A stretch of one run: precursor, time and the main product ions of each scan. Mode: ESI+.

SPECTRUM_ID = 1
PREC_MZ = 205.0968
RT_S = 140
91.0595	45
103.0560	5
105.0727	4
115.0580	66
116.0611	17
117.0609	65
118.0687	100
119.0713	9
130.0677	42
131.0712	7
132.0829	29
141.0594	6
142.0674	39
143.0753	75
144.0819	33
145.0676	5
146.0630	22
170.0634	7

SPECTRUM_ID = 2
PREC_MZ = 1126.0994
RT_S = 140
146.0638	12
186.1172	5
188.0716	92
189.0762	16
205.0985	100
206.1045	11
207.1006	5
922.0287	35
923.0016	10

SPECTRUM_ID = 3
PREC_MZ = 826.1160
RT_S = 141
146.0610	7
179.9745	4
188.0715	54
189.0778	6
205.0977	25
227.0810	13
340.0578	5
621.9575	5
622.0302	100
623.0316	9
751.1088	5

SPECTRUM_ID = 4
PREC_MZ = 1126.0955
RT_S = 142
118.0633	2
146.0588	2
188.0715	61
189.0750	9
205.0459	3
205.0975	100
206.0983	8
207.1041	4
227.0799	4
618.5746	2
695.1719	2
727.0887	2
922.0067	16
923.0074	4

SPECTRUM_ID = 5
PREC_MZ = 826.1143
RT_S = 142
98.0648	4
145.0883	5
188.0715	64
189.0774	10
205.0989	20
227.0799	20
587.0244	6
622.0278	100
623.0323	13

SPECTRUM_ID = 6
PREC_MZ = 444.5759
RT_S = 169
86.1030	9
102.0598	6
129.1035	100
130.1087	7
139.0921	6
145.0602	22
152.0614	6
155.1207	9
162.0216	7
168.0497	8
185.1679	35
187.0689	7
200.1422	10
244.1306	15
289.1824	12
302.1006	7
315.1703	6
430.1909	6

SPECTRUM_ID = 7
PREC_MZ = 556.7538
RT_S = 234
86.0996	8
110.0761	8
120.0844	10
136.0782	19
148.0036	6
166.0614	5
192.0996	6
231.1745	6
235.1164	15
237.1235	100
238.1249	9
265.1185	17
285.1417	7
320.1319	7
382.1833	8
400.1580	5
497.2058	5
498.2250	6

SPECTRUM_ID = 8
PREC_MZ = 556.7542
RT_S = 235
84.0484	9
86.1023	10
88.0475	7
110.0749	22
120.0878	25
132.1112	11
136.0804	13
173.0933	10
201.1240	8
231.1568	7
237.1228	100
238.1277	14
265.1152	23
266.1216	9
320.1317	8
364.1745	6
382.1852	7
497.2104	13

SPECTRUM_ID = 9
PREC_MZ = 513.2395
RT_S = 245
110.0743	7
126.0275	7
136.0776	9
192.1096	10
233.1189	7
235.1214	19
237.1225	100
257.1383	10
265.1198	10
285.1383	9
305.2294	8
323.1878	10
375.1501	7
382.1450	7
382.1846	21
401.1691	7
478.2637	12
511.1830	7

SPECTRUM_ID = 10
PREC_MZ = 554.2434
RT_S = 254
148.0059	29
159.1183	5
175.1084	5
324.1236	4
359.2394	4
395.2606	4
411.2421	6
484.2394	6
502.2574	9
503.2678	4
516.1846	4
518.2177	10
520.2698	7
536.2386	22
537.2252	5
538.2850	6
540.2643	4
554.2484	100

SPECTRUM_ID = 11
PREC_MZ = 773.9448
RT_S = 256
126.0254	3
337.2517	6
355.2633	4
373.2693	2
462.2668	37
463.2734	5
464.2580	4
480.2763	100
481.2806	31
482.2787	12
483.2791	3
498.2871	21
499.2939	8
500.2974	3
516.2959	18
517.2933	7
518.3124	4
519.2872	2

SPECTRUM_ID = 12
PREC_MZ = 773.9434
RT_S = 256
126.0243	4
234.1064	2
272.1555	2
355.2682	5
356.2650	2
462.2633	20
463.2673	10
464.2048	3
479.3193	2
480.2760	100
481.2809	33
482.2726	7
498.2877	20
499.2922	3
500.3015	4
516.2961	12
517.3019	5
538.2815	3

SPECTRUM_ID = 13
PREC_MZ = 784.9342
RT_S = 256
147.1143	3
337.2506	5
462.2742	11
463.2592	3
480.2249	4
480.2781	100
481.2840	13
482.2729	6
498.2836	12
499.2952	8
500.3231	3
516.2961	24
517.3025	7
518.3152	4
538.2798	41
539.2824	12
540.2816	9
541.2723	3

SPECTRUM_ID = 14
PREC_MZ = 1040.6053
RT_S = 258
462.2669	13
480.2231	7
480.2752	100
481.2762	34
482.2606	8
483.2830	5
498.2942	14
516.2987	64
517.3007	26
518.3209	6
524.1843	5
533.3352	5
534.3264	10
538.2811	24
539.2828	8
1031.5966	44
1032.5944	35
1033.5898	16

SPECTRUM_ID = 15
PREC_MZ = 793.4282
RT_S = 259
126.0255	11
129.0716	4
337.2489	7
462.2646	15
463.2830	4
480.2746	100
481.2791	42
482.2792	7
483.2689	6
498.2325	4
498.2786	16
501.2722	4
502.2639	4
516.2900	11
520.2680	9
538.2779	62
539.2842	18
540.2866	7

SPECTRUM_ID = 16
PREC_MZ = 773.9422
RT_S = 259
126.0250	5
337.2509	3
355.2592	2
450.2633	2
462.2657	21
463.2686	5
464.2660	2
478.2567	1
480.2762	100
481.2806	28
482.2770	6
483.2812	2
496.2753	4
498.2866	19
499.2879	7
514.2824	3
516.2958	8
517.3009	2

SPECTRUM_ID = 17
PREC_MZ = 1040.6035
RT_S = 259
462.2623	9
480.2767	100
481.2783	32
482.2773	10
496.2693	6
498.2890	29
499.2814	10
514.2884	8
516.2988	31
517.3046	11
533.3215	12
538.2830	33
539.2807	8
1030.5712	9
1031.5894	98
1032.5928	47
1033.5890	28
1034.6052	9

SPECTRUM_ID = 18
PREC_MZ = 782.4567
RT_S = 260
462.2648	20
463.2688	8
480.2753	100
481.2770	25
482.2752	10
496.2746	7
498.2846	31
499.2898	8
514.2864	11
515.2803	3
516.2993	20
517.3055	7
518.3027	3
520.2653	3
533.3248	10
536.2665	4
538.2771	35
539.2839	5

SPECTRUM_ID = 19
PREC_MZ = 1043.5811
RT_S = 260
462.2591	12
480.2771	96
481.2818	27
496.2717	15
498.2886	34
514.2807	31
516.2975	58
517.2993	12
533.3198	15
536.2650	9
537.2737	9
538.2756	37
539.2761	20
1029.5726	17
1030.5695	11
1031.5897	100
1032.5962	61
1033.5978	25

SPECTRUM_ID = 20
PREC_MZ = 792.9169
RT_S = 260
126.0287	7
462.2642	21
463.2674	8
480.2766	100
481.2792	36
482.2837	14
496.2746	13
498.2903	26
499.2920	6
514.2792	22
515.2904	7
516.2979	27
517.2938	11
533.3194	8
536.2654	23
537.2617	7
538.2764	50
539.2843	15

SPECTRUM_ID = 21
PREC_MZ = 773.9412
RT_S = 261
126.0249	5
337.2541	2
460.2503	4
462.2653	20
463.2692	5
478.2570	8
479.2620	3
480.2759	100
481.2806	28
482.2741	7
496.2712	20
497.2741	6
498.2847	20
499.2890	7
514.2820	20
515.2822	4
516.2963	7
517.2949	2

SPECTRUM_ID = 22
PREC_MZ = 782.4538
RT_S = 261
126.0248	8
462.2663	15
478.2614	8
480.2754	100
481.2797	28
482.2758	8
496.2715	23
497.2756	7
498.2860	25
499.2888	7
514.2796	36
515.2841	12
516.2947	17
517.2994	6
531.3137	5
533.3204	4
536.2614	19
538.2764	24

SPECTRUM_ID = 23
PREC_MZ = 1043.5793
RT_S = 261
480.2832	55
481.2783	22
496.2702	20
498.2888	23
514.2803	100
515.2844	19
516.2957	36
531.3111	40
532.3300	14
536.2595	19
538.2789	15
539.2922	14
1029.5697	47
1030.5609	22
1030.6061	22
1031.5887	79
1032.5851	30
1033.6061	17

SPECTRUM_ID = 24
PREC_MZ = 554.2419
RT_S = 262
126.0258	13
148.0072	53
184.0753	11
337.2450	10
393.2440	9
411.2469	29
412.2576	10
462.2692	11
480.2770	7
502.2542	11
518.2222	20
518.2535	22
534.2010	9
536.2302	44
537.2338	20
538.2310	8
552.2269	39
554.2409	100

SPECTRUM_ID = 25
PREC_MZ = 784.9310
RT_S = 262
126.0223	6
462.2720	18
463.2717	6
478.2619	8
480.2765	100
481.2753	30
482.2829	13
496.2721	28
497.2859	6
498.2841	25
514.2829	40
515.2903	11
516.2982	20
531.3176	5
533.3228	11
536.2612	43
537.2567	7
538.2764	42

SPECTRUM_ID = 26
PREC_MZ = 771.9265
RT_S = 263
126.0248	3
337.2531	4
460.2492	6
462.2676	19
463.2720	6
478.2632	13
479.2711	4
480.2769	100
481.2763	20
482.2729	6
496.2695	44
497.2721	13
498.2849	22
499.2846	8
514.2806	36
515.2839	8
516.2951	10
517.3018	4

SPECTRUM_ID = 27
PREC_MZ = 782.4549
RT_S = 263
460.2435	7
462.2628	18
463.2653	7
478.2592	12
480.2764	100
481.2810	25
482.2867	8
496.2716	33
497.2723	12
498.2876	27
499.2828	7
514.2823	47
515.2853	15
516.2964	20
536.2630	21
537.2647	12
538.2799	30
539.2717	11

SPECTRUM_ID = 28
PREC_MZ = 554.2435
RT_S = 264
148.0042	39
163.1178	6
197.1254	5
337.2479	8
411.2496	29
412.2491	11
429.2535	7
500.2443	8
502.2352	5
518.2177	14
520.2487	6
529.2280	6
536.2433	33
537.2584	12
538.2752	17
540.2725	8
552.2275	56
554.2440	100

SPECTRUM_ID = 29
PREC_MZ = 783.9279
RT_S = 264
126.0246	9
337.2546	8
462.2634	20
463.2718	7
480.2768	100
481.2763	24
482.2834	8
496.2717	28
498.2764	21
514.2817	40
515.2873	8
516.2935	17
517.3022	8
531.3082	12
533.3259	10
536.2618	35
538.2774	24
539.2818	13

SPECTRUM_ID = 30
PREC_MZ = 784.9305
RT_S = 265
462.2635	19
463.2699	11
478.2590	11
480.2776	100
481.2814	29
482.2711	15
496.2698	18
497.2724	11
498.2864	26
499.2887	12
514.2766	25
515.3025	6
516.2936	16
517.2979	13
536.2621	20
537.2658	11
538.2794	38
539.2886	8

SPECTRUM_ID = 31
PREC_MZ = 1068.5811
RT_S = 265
480.2748	81
481.2768	28
496.2689	20
498.2830	32
499.2818	15
514.2832	29
515.2838	22
516.2974	17
536.2169	12
536.2658	100
537.2668	30
538.2786	94
539.2777	28
540.2790	12
558.2387	20
1033.5901	13
1051.5570	15
1053.5721	17

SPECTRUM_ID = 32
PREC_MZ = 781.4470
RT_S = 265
129.1038	9
260.1020	10
462.2684	22
478.2641	10
480.2766	100
481.2775	25
482.2784	11
496.2684	56
497.2758	17
498.2867	42
499.2847	11
514.2789	37
515.2850	14
516.2999	17
517.2968	9
533.3265	11
536.2631	24
538.2787	24

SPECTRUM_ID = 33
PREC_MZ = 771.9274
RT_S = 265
126.0201	8
300.1275	3
337.2484	3
355.2666	3
460.2582	5
462.2665	27
463.2736	9
478.2657	17
479.2506	3
480.2768	100
481.2771	36
496.2667	39
497.2706	15
498.2933	14
499.2887	7
514.2834	27
515.2858	8
516.2852	9

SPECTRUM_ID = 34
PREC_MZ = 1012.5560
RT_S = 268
84.0549	7
126.0264	7
187.1432	11
260.1109	9
460.2506	7
462.2726	13
478.2654	15
480.2756	33
481.2883	10
482.2856	13
496.2716	100
497.2782	25
498.2887	25
514.2840	12
516.2806	9
517.2961	8
538.2764	9
558.2417	7

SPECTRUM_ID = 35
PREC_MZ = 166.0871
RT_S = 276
77.0428	8
80.0534	19
82.0363	6
91.0626	8
93.0625	15
94.0270	8
94.0693	100
95.0722	16
106.0503	5
106.0691	12
107.0733	6
108.0482	9
122.0643	11
123.0692	8
150.0562	5
151.0703	5

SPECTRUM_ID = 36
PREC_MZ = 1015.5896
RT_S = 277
159.1185	10
337.2534	21
396.2493	7
462.2624	100
463.2718	56
464.2755	17
465.2663	21
480.2760	93
481.2897	29
482.2897	8
496.2849	7
498.2830	62
499.2946	34
500.2959	15
514.2841	7
516.3022	31
517.3003	11
538.2769	16

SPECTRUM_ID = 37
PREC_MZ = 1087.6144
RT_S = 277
462.2501	12
462.2870	13
480.2757	27
498.2842	24
499.2905	14
516.2963	19
533.3211	17
534.3220	22
538.2781	100
539.2842	19
560.2626	36
1031.6034	20
1053.5725	64
1054.5825	24
1055.5769	22
1069.5394	21
1075.5471	13
1076.5532	13

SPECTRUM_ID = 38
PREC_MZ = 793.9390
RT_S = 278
337.2515	9
462.2633	56
463.2753	31
464.2656	15
480.2752	66
481.2765	10
498.2881	63
499.2955	20
500.2843	17
516.2999	60
517.2949	24
520.2705	9
521.2620	8
533.3320	34
534.3170	8
538.2820	100
539.2853	37
540.2924	18

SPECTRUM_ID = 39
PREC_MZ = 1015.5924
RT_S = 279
319.2384	3
337.2473	2
462.2663	100
463.2687	24
464.2777	10
465.2782	2
480.2755	61
481.2778	19
482.2872	3
498.2126	2
498.2855	55
499.2891	19
500.2971	5
516.2978	32
517.3029	12
518.2929	4
519.3132	2
538.2791	2

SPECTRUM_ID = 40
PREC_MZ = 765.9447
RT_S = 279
185.1324	4
319.2369	5
337.2549	8
462.2645	100
463.2701	29
464.1010	4
464.2773	26
465.2659	8
480.2762	85
481.2818	26
482.2809	10
498.2853	100
499.2934	21
500.2979	8
501.2937	6
516.3030	34
517.2997	15
539.2698	5

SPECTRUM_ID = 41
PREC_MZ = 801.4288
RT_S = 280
260.1114	7
337.2501	23
462.2635	100
463.2670	35
464.2800	10
480.2749	76
481.2813	34
498.2864	57
499.2850	15
516.2070	7
516.2949	77
517.3013	45
533.3217	37
534.3250	12
535.3183	11
538.2767	34
539.2871	13
560.2639	7

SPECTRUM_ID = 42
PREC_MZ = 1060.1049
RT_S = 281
462.2696	22
480.2801	36
481.2758	20
498.2866	59
499.2946	13
516.2982	61
517.2889	19
518.3079	11
533.3268	100
534.3286	19
538.2753	31
1031.5867	80
1032.5809	39
1032.6086	43
1033.6067	41
1053.5737	67
1054.5664	21
1055.5771	23

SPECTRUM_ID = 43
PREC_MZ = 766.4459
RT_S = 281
207.1141	5
267.2049	5
337.2477	11
462.2665	85
463.2664	37
464.2735	17
465.2794	8
480.2738	100
481.2813	42
482.2903	14
498.2849	66
499.2926	25
500.2936	7
501.2974	6
516.3026	46
517.3006	17
518.2821	6
555.2396	5

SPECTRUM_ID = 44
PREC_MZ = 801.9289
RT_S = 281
337.2516	9
462.2665	99
463.2749	29
464.2724	9
480.2751	100
481.2733	17
498.2871	86
499.2844	35
516.2985	84
517.3111	33
518.2925	10
533.3309	31
534.3207	17
535.3339	10
538.2831	28
539.2837	23
540.2931	8
560.2551	14

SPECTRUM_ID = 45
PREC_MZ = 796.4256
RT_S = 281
338.2521	7
462.2635	77
463.2691	29
464.2660	6
480.2732	53
481.2803	17
482.2754	15
498.2850	49
499.2889	16
500.2884	9
516.2985	38
517.2990	25
520.2662	8
533.3226	32
535.3348	8
538.2792	100
539.2767	32
540.2698	8

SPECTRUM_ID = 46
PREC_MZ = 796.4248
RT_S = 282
462.2642	55
463.2726	24
464.2709	10
465.2801	7
480.2752	37
481.2855	10
482.2729	7
498.2823	39
499.2939	22
516.2996	46
517.2957	15
520.2986	8
533.3177	28
534.3339	9
538.2784	100
539.2803	27
540.2761	9
560.2609	9

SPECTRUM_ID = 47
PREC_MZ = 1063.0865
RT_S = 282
480.2660	20
481.2786	9
498.2872	23
499.2868	11
516.2970	100
517.2921	19
533.3268	70
534.3297	28
535.3248	19
538.2780	33
539.2823	16
560.2615	11
1031.6035	29
1032.5898	45
1033.5927	16
1034.6045	20
1053.5731	29
1054.5790	18

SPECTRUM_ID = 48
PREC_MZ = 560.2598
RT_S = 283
110.0740	7
149.9987	7
159.1074	6
209.0704	5
225.1623	6
337.2468	13
385.2767	5
413.2633	5
462.2717	5
506.2507	6
516.1871	7
518.1957	9
524.2232	5
551.1876	4
554.2509	10
557.2469	9
558.2393	6
560.2604	100

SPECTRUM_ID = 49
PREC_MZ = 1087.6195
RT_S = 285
462.2633	26
480.2813	21
498.2918	12
516.3009	24
517.2840	14
533.3311	13
534.3300	16
538.2791	100
539.2857	12
560.2595	15
1031.5846	11
1033.5922	14
1051.5260	12
1052.5404	13
1053.5786	62
1054.5846	26
1055.5657	27
1075.5563	17

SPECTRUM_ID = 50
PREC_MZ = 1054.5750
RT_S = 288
462.2603	13
463.2708	11
464.2668	7
480.2847	18
481.2794	12
498.2784	12
499.2827	7
516.2977	21
517.3040	8
520.2770	15
533.3201	7
534.3126	9
536.2620	8
538.2792	100
539.2808	30
540.2809	16
1033.6075	9
1054.5616	6

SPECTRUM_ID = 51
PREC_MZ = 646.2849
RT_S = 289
133.1032	8
141.1085	6
177.0430	6
199.1152	6
329.2064	6
337.1256	6
337.2529	9
387.2228	5
462.2607	27
463.2669	13
534.1912	6
554.2426	100
555.2435	25
556.2424	7
572.2519	9

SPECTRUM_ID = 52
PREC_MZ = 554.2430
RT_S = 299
148.0089	39
184.0746	100
186.0753	9
258.1094	9
411.2148	9
413.2682	11
464.2731	7
483.2555	8
484.2582	9
485.2480	11
486.2400	12
503.2568	7
520.2666	17
521.2526	9
536.2294	14
536.2628	9
538.2859	11
554.2421	86

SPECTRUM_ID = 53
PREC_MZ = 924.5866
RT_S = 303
86.1024	1
111.0741	1
462.2615	7
463.2704	2
464.2683	2
480.2064	1
480.2722	12
481.2860	1
482.2809	1
498.2813	5
499.2823	2
500.2974	2
516.2902	3
518.2665	1
682.1636	1
921.8084	1
922.0069	100
923.0049	23

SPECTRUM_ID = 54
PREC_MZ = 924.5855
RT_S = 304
337.2505	3
462.2637	14
463.2671	7
464.2828	3
465.2746	2
480.2740	16
481.2970	4
482.2873	5
496.2825	3
498.2846	8
499.2887	4
514.2852	2
516.2933	3
518.2972	3
520.2578	2
922.0107	100
922.9467	3
923.0134	28

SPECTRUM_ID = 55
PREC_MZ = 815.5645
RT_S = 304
102.0616	3
110.0743	4
245.1535	11
271.1694	22
317.2205	7
335.2347	24
337.2445	5
353.2453	100
354.2462	29
355.2629	18
371.2553	48
372.2639	8
373.2677	19
374.2839	7
389.2678	54
390.2710	16
391.2785	6
539.2679	4

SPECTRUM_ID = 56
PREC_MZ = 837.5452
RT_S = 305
129.1094	2
161.1313	2
248.1155	1
353.2423	2
373.2997	2
390.2623	2
429.2589	100
430.2630	36
431.2730	10
432.2577	2
447.2714	42
448.2746	13
449.2799	3
450.2697	2
453.7939	2
560.2590	2
725.9357	2
835.5386	5

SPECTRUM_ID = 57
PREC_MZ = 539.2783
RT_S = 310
135.0028	7
148.0057	100
150.0015	7
251.1613	6
359.2467	7
377.2427	15
395.2321	7
395.2646	15
411.2484	8
413.2619	20
484.2419	24
486.2609	18
502.2386	13
503.2242	7
503.2609	7
504.2628	6
520.2338	7
520.2792	7

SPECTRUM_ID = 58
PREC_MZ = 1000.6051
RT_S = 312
126.0649	6
215.1605	6
228.1438	7
238.1294	6
312.1889	6
340.2764	6
464.2797	100
465.2809	31
466.2787	9
482.2892	35
483.2650	7
500.3064	40
501.3045	9
502.3248	8
536.3373	6
560.2764	8
624.3112	7
875.2205	6

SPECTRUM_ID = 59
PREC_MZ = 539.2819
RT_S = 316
86.1050	12
130.9798	5
148.0047	100
176.9807	5
184.0710	9
255.1753	5
327.1454	5
337.2513	5
395.2498	12
396.2554	10
413.2698	17
484.2589	14
485.2463	12
486.2549	14
502.2589	14
503.2671	14
520.2316	5
539.2853	8

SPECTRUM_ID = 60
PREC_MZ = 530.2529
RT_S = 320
126.0273	24
159.1138	8
171.1159	11
199.1470	8
213.1642	16
223.1422	8
225.1651	7
227.1652	9
241.1917	7
245.1591	9
263.1428	8
277.1436	7
281.1953	8
319.2438	23
337.2523	66
399.3195	14
462.2700	100
498.2841	7

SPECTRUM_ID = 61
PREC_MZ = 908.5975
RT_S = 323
157.0985	4
159.0927	5
339.2610	4
355.2611	5
373.2779	9
375.3029	3
431.2770	5
464.1613	3
464.2809	100
465.2845	19
466.2773	4
482.2890	36
483.2848	5
484.2828	3
499.3015	4
500.2602	6
500.3047	29
501.3076	9

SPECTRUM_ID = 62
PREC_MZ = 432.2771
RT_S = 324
86.1014	18
107.0896	14
254.0997	18
432.2769	100

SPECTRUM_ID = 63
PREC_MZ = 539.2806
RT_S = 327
104.1092	18
107.0907	6
148.0063	59
150.0017	7
162.0134	6
184.0734	100
185.0740	11
227.1425	8
339.2617	8
357.2134	6
395.2520	10
398.2673	6
413.2567	11
414.2644	8
465.2737	6
484.2389	14
502.2665	13
503.2581	7

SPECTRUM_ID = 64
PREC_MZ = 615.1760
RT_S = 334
126.0224	2
228.0702	1
283.9889	1
303.6932	1
337.2525	3
338.2537	2
395.2585	1
462.2645	4
463.2668	2
480.2752	2
497.1799	2
554.1959	2
556.1679	17
557.1050	2
557.1613	7
558.1660	2
597.1619	2
615.1782	100

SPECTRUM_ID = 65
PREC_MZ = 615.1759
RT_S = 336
105.1127	1
119.0924	1
177.0330	1
224.9436	1
228.1451	1
312.1381	1
337.2542	3
431.2647	1
434.8015	1
462.2682	5
463.2682	3
536.1793	1
556.1592	10
557.1636	3
560.2692	1
597.1517	1
598.1854	1
615.1800	100

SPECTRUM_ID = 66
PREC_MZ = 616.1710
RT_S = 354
86.1072	5
123.1186	5
148.0040	10
193.0950	5
353.1630	5
373.1390	11
395.2681	5
462.2641	14
463.2623	6
464.2987	5
485.0389	4
498.1389	6
520.2648	6
557.1630	53
558.1650	16
601.1680	4
614.1832	6
616.1740	100

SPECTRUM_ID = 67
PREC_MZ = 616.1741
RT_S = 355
104.1154	1
148.0033	2
213.1587	2
337.2523	1
374.1447	1
463.2628	1
484.2532	1
498.1405	3
512.1513	1
543.1478	2
555.1744	5
556.1671	3
557.1639	47
558.1605	17
559.1650	6
598.1611	2
614.1746	9
616.1743	100

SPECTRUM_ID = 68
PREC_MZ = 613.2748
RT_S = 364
102.0602	7
135.0064	11
147.1203	7
189.1713	9
256.2192	9
335.2356	7
337.2614	10
462.2737	24
464.2505	8
480.2715	7
498.2932	7
505.2284	8
509.2072	8
544.2566	8
555.1603	13
556.1673	11
557.1644	100
558.1767	19

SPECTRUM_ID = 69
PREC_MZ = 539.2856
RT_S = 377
86.1038	7
95.0913	4
104.1100	10
107.0874	7
109.1044	8
135.1255	5
140.0662	4
146.9846	100
147.1162	4
164.9976	5
175.1461	7
184.0756	24
240.1037	5
337.2706	73
338.2771	8
359.2542	10
483.2466	30
484.2565	4

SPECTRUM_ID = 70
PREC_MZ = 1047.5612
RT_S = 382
104.1107	5
184.0748	6
361.2728	3
385.2721	2
478.2876	2
484.2714	2
502.2927	12
503.2932	4
520.3369	100
521.3409	34
522.3427	6
524.2761	5
526.2910	8
542.3199	19
543.3195	6
544.3361	5
548.2711	3
549.2734	2

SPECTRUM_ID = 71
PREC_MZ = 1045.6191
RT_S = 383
104.1115	8
184.0744	8
502.2936	5
503.2952	2
520.3363	100
521.3391	49
522.3442	18
523.3408	3
526.2965	2
542.3189	10
543.3218	5
544.3359	23
545.3438	7
568.3308	2
569.3467	2
1040.6820	2
1041.6772	5
1042.6815	3

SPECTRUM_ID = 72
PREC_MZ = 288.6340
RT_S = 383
71.0782	10
86.1000	25
104.1119	42
119.0912	13
125.0059	12
140.9869	15
149.0127	11
151.9951	10
161.0230	14
163.0248	11
164.9988	12
170.9967	14
184.0728	100
232.9483	10
240.1016	24
255.9990	13
258.0000	10
274.0114	24

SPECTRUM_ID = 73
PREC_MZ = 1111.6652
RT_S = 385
104.1113	29
184.0741	13
520.3375	9
531.2410	6
542.3192	52
543.3189	12
544.3367	98
545.3420	24
546.3472	5
566.3196	59
567.3210	20
568.3356	100
569.3431	30
570.3426	5
590.3193	36
591.3224	13
1109.6581	19
1111.6667	22

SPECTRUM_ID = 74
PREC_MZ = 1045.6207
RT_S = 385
104.1115	20
184.0736	11
478.2852	4
502.2885	12
503.2981	5
520.3374	100
521.3416	55
522.3485	19
542.3234	16
543.3160	5
544.3405	58
545.3419	14
566.3132	9
567.3148	7
568.3403	10
569.3371	7
590.3185	4
1041.6676	9

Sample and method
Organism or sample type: Mus musculus
Acquired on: maXis 4G
Preparation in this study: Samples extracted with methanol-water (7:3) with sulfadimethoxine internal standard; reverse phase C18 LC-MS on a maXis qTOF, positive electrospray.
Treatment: taurocholic acid gavage
Material: blood
Extract: methanol-water (7:3)
Study: Bile acids gavage experiment
